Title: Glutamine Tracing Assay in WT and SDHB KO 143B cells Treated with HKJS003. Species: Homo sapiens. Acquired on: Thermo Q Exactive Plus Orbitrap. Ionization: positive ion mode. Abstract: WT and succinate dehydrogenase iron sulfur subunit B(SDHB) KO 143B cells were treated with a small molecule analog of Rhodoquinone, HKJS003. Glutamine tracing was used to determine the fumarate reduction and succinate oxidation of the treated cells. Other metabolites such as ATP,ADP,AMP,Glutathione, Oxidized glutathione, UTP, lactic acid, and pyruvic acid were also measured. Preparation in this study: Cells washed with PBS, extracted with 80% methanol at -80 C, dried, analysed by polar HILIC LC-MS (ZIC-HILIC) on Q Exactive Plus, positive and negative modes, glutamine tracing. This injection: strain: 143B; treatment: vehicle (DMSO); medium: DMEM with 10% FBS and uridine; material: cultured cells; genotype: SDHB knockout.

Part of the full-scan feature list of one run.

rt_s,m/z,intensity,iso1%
207,139.098,1.3e5,-
207,196.133,8.2e4,-
207,527.435,2.9e4,-
207,138.103,2.7e4,-
207,117.066,2.2e4,-
207,105.074,2.0e4,-
208,91.055,2.6e5,-
208,297.090,3.8e4,-
208,168.102,3.6e4,-
208,154.990,3.6e4,-
208,223.169,3.3e4,-
208,167.102,3.3e4,-
208,476.307,3.3e4,-
208,121.088,3.2e4,-
208,186.222,3.0e4,-
210,188.092,4.3e4,-
210,133.080,2.9e4,-
210,107.071,2.6e4,-
210,747.572,2.6e4,-
211,176.038,1.2e5,-
211,326.207,4.3e4,-
211,84.045,4.3e4,-
211,479.111,3.8e4,-
211,82.066,3.2e4,-
211,123.048,2.4e4,-
211,678.479,2.3e4,-
211,81.070,2.1e4,-
213,178.115,9.7e4,-
213,119.049,6.5e4,-
213,179.120,5.9e4,-
213,96.064,2.7e4,-
213,193.109,2.5e4,-
214,236.060,4.1e4,-
214,500.090,3.8e4,-
214,385.178,3.6e4,-
214,203.139,3.3e4,-
214,222.112,3.2e4,-
214,227.164,3.1e4,-
214,761.220,2.5e4,-
214,198.186,2.0e4,-
216,180.130,8.2e4,-
216,151.087,4.3e4,-
216,75.094,3.6e4,-
216,494.082,3.4e4,-
216,159.100,3.1e4,-
216,180.138,3.0e4,-
216,168.138,2.8e4,-
216,259.190,2.8e4,-
216,168.123,2.6e4,-
217,130.154,5.3e4,-
217,118.082,4.8e4,-
217,155.118,4.8e4,-
219,478.108,1.5e5,-
219,198.113,2.6e4,-
219,520.333,2.6e4,-
219,123.117,2.0e4,-
220,255.195,3.1e4,-
221,252.109,7.4e4,-
221,188.111,3.3e4,-
221,183.149,2.9e4,-
223,120.102,4.6e4,-
223,213.149,3.9e4,-
223,138.103,2.7e4,-
224,244.154,8.3e4,-
224,112.076,5.4e4,-
224,222.112,4.0e4,-
224,106.087,3.4e4,-
224,153.077,3.3e4,-
224,236.073,2.9e4,-
224,100.040,2.7e4,-
226,128.954,3.5e5,-
226,139.050,2.4e5,-
226,121.040,2.3e5,-
226,91.055,2.2e5,-
226,163.112,3.9e4,-
226,369.428,3.9e4,-
226,233.150,3.3e4,-
226,121.101,3.1e4,-
226,537.395,2.9e4,-
226,160.901,2.2e4,-
226,282.279,2.1e4,-
227,556.442,3.7e4,-
229,167.154,9.0e4,-
229,120.056,5.7e4,-
229,125.038,4.1e4,-
229,126.128,3.6e4,-
229,398.173,3.5e4,-
229,105.063,3.2e4,-
229,137.059,3.0e4,-
229,114.055,2.8e4,-
229,678.478,2.7e4,-
229,147.078,2.6e4,-
229,149.060,2.4e4,-
230,229.155,8.3e4,-
230,170.065,6.5e4,-
230,708.511,5.5e4,-
230,265.108,4.7e4,-
230,170.153,4.3e4,-
230,170.010,4.2e4,-
230,178.036,4.0e4,-
